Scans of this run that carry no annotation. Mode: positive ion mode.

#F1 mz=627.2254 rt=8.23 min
Mass|Abundance
219.092|98
232.103|100
247.087|125
248.095|605
249.096|165
288.117|91
289.121|999
290.126|296
338.102|81
624.288|74

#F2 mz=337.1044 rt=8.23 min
Mass|Abundance
163.035|146
238.087|135
280.047|188
280.078|180
284.064|184
301.217|135
306.110|214
308.097|135
323.113|330
337.107|999

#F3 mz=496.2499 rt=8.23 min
Mass|Abundance
175.034|301
184.112|324
213.055|357
240.177|318
268.169|999
356.134|258
440.185|275
478.236|480
479.235|238
496.251|939

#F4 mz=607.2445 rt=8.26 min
Mass|Abundance
280.056|106
310.106|425
338.103|968
339.104|100
340.122|156
349.140|237
589.241|321
590.234|128
605.419|157
607.248|999

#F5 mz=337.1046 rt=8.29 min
Mass|Abundance
83.085|89
133.104|44
199.010|62
251.157|51
284.050|78
294.121|55
299.097|85
306.693|58
335.277|48
337.106|999

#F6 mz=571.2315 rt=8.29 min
Mass|Abundance
189.051|459
229.089|589
243.098|481
245.078|455
257.078|731
259.092|578
313.142|854
485.152|742
503.173|999
510.209|831

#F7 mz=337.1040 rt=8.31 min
Mass|Abundance
145.104|60
151.097|71
175.141|60
261.148|62
308.086|64
312.724|64
315.101|67
324.102|67
335.128|83
337.106|999

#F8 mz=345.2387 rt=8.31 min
Mass|Abundance
82.068|105
125.059|334
143.069|157
163.071|98
176.080|131
243.171|999
254.056|92
286.069|95
305.107|108
345.238|763

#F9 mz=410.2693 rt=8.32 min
Mass|Abundance
86.024|46
121.029|135
133.100|20
164.072|102
180.032|27
180.065|520
181.069|19
248.128|49
342.209|54
410.269|999

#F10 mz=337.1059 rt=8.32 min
Mass|Abundance
121.027|161
152.101|89
187.150|87
229.085|118
287.076|87
308.089|77
311.126|74
323.120|130
327.375|84
337.107|999

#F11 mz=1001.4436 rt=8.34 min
Mass|Abundance
345.237|24
349.141|999
350.144|228
367.150|279
368.155|51
390.169|45
675.292|423
676.295|145
677.290|25

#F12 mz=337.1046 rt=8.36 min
Mass|Abundance
153.060|64
175.113|82
229.094|92
279.049|64
292.960|56
298.113|58
309.094|58
315.112|107
329.218|56
337.105|999

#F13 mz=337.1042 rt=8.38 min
Mass|Abundance
93.068|130
123.116|80
143.108|83
186.954|72
234.153|144
234.298|86
240.136|94
266.156|77
316.109|97
337.102|999

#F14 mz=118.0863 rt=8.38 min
Mass|Abundance
115.505|102
118.086|999

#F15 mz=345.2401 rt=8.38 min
Mass|Abundance
81.031|197
125.056|189
162.136|141
163.032|141
163.072|133
213.052|121
237.232|129
263.076|125
343.223|395
345.244|999

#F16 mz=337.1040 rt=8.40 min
Mass|Abundance
81.069|65
149.132|81
159.034|55
173.136|59
211.108|57
234.147|104
287.109|57
300.092|73
335.136|89
337.103|999

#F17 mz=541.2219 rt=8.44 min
Mass|Abundance
239.068|221
245.080|999
246.087|148
257.081|307
272.058|248
313.144|659
473.159|866
474.160|307
485.158|275
541.220|149

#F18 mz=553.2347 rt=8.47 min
Mass|Abundance
196.110|90
250.158|80
258.077|615
268.170|111
286.071|690
287.074|127
288.089|139
338.103|126
535.224|177
553.232|999

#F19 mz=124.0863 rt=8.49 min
Mass|Abundance
124.040|107
124.087|999

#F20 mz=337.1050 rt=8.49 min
Mass|Abundance
95.050|65
145.048|77
147.082|65
203.186|99
251.066|75
300.104|94
313.159|108
315.108|79
319.286|75
337.106|999

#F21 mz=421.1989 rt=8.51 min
Mass|Abundance
156.084|125
165.079|111
177.115|107
184.039|115
201.167|115
312.087|147
327.178|107
403.188|505
404.189|150
421.196|999

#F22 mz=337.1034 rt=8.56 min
Mass|Abundance
116.956|84
203.171|51
249.087|51
294.228|55
304.685|60
306.098|99
306.167|51
335.101|66
335.165|413
337.105|999

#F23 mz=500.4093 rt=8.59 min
Mass|Abundance
119.083|63
189.056|72
189.162|58
203.185|138
227.070|79
243.103|212
244.105|66
259.097|546
260.099|79
500.409|999

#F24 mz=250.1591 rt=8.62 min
Mass|Abundance
121.108|81
155.085|102
195.099|77
206.085|102
220.110|149
234.127|358
235.134|302
236.143|177
241.002|79
250.157|999

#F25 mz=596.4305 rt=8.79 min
Mass|Abundance
83.050|77
100.075|52
131.085|49
175.113|49
196.112|62
417.312|89
493.329|92
537.395|284
538.394|91
596.430|999

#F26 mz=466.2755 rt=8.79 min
Mass|Abundance
195.101|150
220.112|178
229.084|466
234.127|311
235.136|293
250.158|999
251.163|371
316.207|142
449.265|135
466.274|966

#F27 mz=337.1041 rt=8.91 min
Mass|Abundance
119.088|39
165.094|36
170.046|53
259.098|34
273.339|41
280.130|36
301.673|44
305.184|37
317.681|40
337.102|999

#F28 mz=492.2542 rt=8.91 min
Mass|Abundance
195.105|39
196.111|68
207.103|36
220.111|132
234.128|136
235.139|130
250.159|999
251.167|99
252.175|191
259.095|31

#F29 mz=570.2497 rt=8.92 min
Mass|Abundance
258.081|59
269.083|50
283.081|47
286.073|90
298.075|42
326.138|280
327.141|46
354.133|404
355.140|99
570.249|999

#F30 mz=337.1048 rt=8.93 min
Mass|Abundance
145.065|63
241.194|50
273.867|55
279.124|59
306.101|52
308.074|52
312.150|52
331.989|57
335.128|132
337.102|999

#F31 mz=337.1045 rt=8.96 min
Mass|Abundance
181.006|83
203.175|71
215.023|81
219.009|71
226.011|78
243.051|78
309.219|71
317.179|144
335.151|173
337.103|999

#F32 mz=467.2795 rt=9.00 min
Mass|Abundance
183.041|152
201.093|114
229.086|999
230.088|168
247.097|358
250.157|111
339.289|634
340.292|119
447.287|180
449.271|605

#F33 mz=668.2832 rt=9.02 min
Mass|Abundance
257.082|56
271.093|59
273.153|64
288.084|178
313.143|378
314.148|55
340.083|75
345.242|65
598.209|54
668.281|999

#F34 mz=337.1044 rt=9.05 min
Mass|Abundance
109.029|73
127.040|203
134.058|70
155.077|70
163.150|70
211.131|199
279.203|81
318.126|70
335.257|112
337.104|999

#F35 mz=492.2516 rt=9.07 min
Mass|Abundance
183.102|46
220.114|61
234.127|104
235.133|153
250.159|999
251.162|149
252.173|228
257.080|143
313.144|284
314.144|55

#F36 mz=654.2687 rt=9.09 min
Mass|Abundance
121.029|37
284.162|39
308.052|39
310.108|267
338.103|320
339.105|42
552.203|39
554.216|47
570.214|71
654.271|999

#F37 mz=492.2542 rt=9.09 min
Mass|Abundance
194.098|45
196.115|82
220.111|84
221.116|48
234.125|127
235.133|240
250.159|999
251.160|271
252.170|51
313.145|94

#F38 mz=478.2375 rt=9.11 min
Mass|Abundance
223.063|999
225.043|828
226.043|133
250.162|280
283.030|141
285.008|147
297.082|588
299.062|664
300.063|183
371.101|265

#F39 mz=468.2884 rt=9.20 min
Mass|Abundance
181.087|199
184.109|199
196.111|489
197.122|275
252.174|999
253.179|220
308.175|256
412.225|510
466.270|207
468.293|481

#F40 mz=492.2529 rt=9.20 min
Mass|Abundance
181.087|120
184.114|68
196.114|123
220.118|117
234.126|142
235.136|146
250.159|999
251.163|212
252.174|488
313.144|60

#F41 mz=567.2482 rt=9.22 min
Mass|Abundance
181.087|162
235.129|180
244.061|412
250.162|347
272.057|999
274.072|269
337.097|170
521.213|577
565.249|196
567.245|420

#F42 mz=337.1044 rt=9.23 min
Mass|Abundance
86.067|66
109.023|66
211.133|76
259.096|81
293.217|90
311.196|193
311.224|76
312.194|73
329.203|88
337.105|999

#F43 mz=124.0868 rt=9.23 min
Mass|Abundance
90.944|52
118.962|95
124.085|999

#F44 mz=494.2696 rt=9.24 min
Mass|Abundance
181.089|135
196.112|238
220.112|85
234.127|69
235.132|101
250.159|999
251.162|151
252.174|796
253.176|167
313.142|97

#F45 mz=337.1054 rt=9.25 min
Mass|Abundance
120.984|78
311.191|120
312.188|104
315.091|67
315.116|71
317.151|80
322.107|67
329.207|69
330.208|158
337.107|999

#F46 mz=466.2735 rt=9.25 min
Mass|Abundance
175.044|110
229.087|999
234.126|199
247.092|176
250.158|645
252.177|118
339.295|207
408.192|169
449.270|214
466.279|719

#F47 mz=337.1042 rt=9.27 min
Mass|Abundance
81.076|73
83.018|49
119.049|52
137.134|52
203.889|75
294.192|58
311.192|172
312.195|56
329.207|150
337.106|999

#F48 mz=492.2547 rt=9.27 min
Mass|Abundance
181.091|75
196.114|117
220.113|108
234.127|201
235.134|188
250.160|999
251.164|210
252.178|78
313.141|178
370.141|36

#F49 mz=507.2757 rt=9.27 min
Mass|Abundance
203.031|219
227.033|132
229.055|167
250.157|162
257.084|107
271.062|244
272.063|110
273.076|324
281.087|155
507.278|999

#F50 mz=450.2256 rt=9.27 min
Mass|Abundance
285.064|182
288.084|120
300.085|332
311.082|96
326.106|94
328.126|56
340.117|57
354.124|69
368.148|68
450.227|999

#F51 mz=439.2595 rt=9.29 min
Mass|Abundance
257.079|229
313.145|410
318.088|111
332.117|261
341.122|999
350.128|330
357.657|101
366.144|126
381.203|141
403.190|200

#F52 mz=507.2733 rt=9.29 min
Mass|Abundance
173.057|252
221.114|222
229.048|255
243.064|295
250.159|826
255.064|222
415.112|419
416.109|298
483.167|373
507.269|999

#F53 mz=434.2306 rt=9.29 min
Mass|Abundance
132.043|144
186.051|222
242.124|304
264.100|250
342.145|236
366.166|280
367.179|140
388.086|150
393.237|113
434.232|999

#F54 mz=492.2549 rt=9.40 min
Mass|Abundance
180.083|55
196.109|70
234.127|161
235.134|232
250.159|999
251.165|136
252.174|118
257.076|92
313.142|335
314.153|54

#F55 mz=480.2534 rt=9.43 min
Mass|Abundance
181.088|94
182.095|53
196.111|287
197.118|55
250.158|61
252.175|999
253.178|172
424.192|331
425.196|46
480.251|310

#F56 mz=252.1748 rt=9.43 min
Mass|Abundance
156.045|71
168.082|232
179.073|78
180.080|80
181.090|579
182.095|207
195.102|71
196.111|584
236.137|94
252.177|999

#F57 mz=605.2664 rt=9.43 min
Mass|Abundance
282.072|116
284.054|114
310.074|118
310.107|437
338.102|999
339.105|280
340.118|176
587.256|355
588.257|166
605.268|757

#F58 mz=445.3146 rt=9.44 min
Mass|Abundance
209.118|171
241.216|467
334.116|293
335.123|467
358.246|143
398.856|143
403.188|999
404.192|278
428.297|235
443.212|196

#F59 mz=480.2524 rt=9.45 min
Mass|Abundance
181.089|188
196.111|193
197.115|76
208.112|68
250.160|106
252.175|999
253.177|162
424.190|221
425.197|120
480.248|209

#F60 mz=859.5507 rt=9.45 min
Mass|Abundance
334.119|335
335.123|320
336.129|63
403.189|999
404.188|278
479.350|64
480.348|54
481.293|51
481.366|44
650.227|59

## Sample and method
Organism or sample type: Citrus sinensis
Acquired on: maXis 4G
Study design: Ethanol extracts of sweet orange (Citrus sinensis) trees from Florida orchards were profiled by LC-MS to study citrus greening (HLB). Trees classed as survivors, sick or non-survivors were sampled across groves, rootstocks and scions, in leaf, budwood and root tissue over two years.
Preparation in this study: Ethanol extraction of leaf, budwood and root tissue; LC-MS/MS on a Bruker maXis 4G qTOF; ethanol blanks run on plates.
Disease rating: 1
Extract: ethanol
Material: Roots
Health: Survivor
Setting: orchard grove
Strain: Hamlin scion
Genotype: rootstock Swingle
Study: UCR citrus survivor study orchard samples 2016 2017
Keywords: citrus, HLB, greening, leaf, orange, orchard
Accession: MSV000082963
